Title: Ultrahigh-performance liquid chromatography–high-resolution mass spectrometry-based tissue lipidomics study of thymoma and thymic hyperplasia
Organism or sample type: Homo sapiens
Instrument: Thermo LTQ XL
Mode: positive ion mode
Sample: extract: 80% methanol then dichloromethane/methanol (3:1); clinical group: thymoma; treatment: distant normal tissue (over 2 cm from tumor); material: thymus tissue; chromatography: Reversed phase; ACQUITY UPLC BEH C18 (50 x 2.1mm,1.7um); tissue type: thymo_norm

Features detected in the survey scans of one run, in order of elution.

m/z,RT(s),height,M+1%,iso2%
788.558,718,5.4e3,37,-
238.095,718,3.7e3,-,-
592.564,719,1.5e4,37,-
810.594,719,1.1e4,-,-
946.766,719,4.0e3,-,-
855.613,720,4.9e3,-,-
785.691,720,3.5e3,-,-
176.106,720,3.5e3,-,-
785.614,720,3.2e3,71,-
790.646,720,3.0e3,-,-
196.755,721,6.6e3,-,-
798.633,721,3.3e3,62,-
788.680,722,3.5e3,-,-
734.603,723,4.1e3,-,-
856.616,723,3.5e3,-,-
972.783,724,3.3e3,-,-
218.211,724,3.1e3,-,-
807.631,725,4.0e3,52,-
198.644,725,3.6e3,-,-
759.221,725,3.2e3,-,-
157.133,726,3.1e3,-,-
730.572,727,3.4e3,-,-
662.569,729,1.3e4,45,-
814.629,730,5.5e4,-,-
690.600,730,1.4e4,45,-
198.646,730,4.2e3,-,-
120.101,733,3.8e3,-,-
815.632,734,2.1e4,26,-
644.594,734,3.6e3,-,-
594.579,735,8.2e3,-,-
598.574,736,8.3e3,46,-
630.615,736,5.3e3,-,-
171.185,736,4.0e3,-,-
196.757,737,6.4e3,-,-
646.611,738,2.6e4,42,10
187.126,738,6.1e3,-,-
273.493,739,4.3e3,-,-
203.052,739,3.3e3,-,-
198.647,740,4.3e3,-,-
196.758,742,4.7e3,-,-
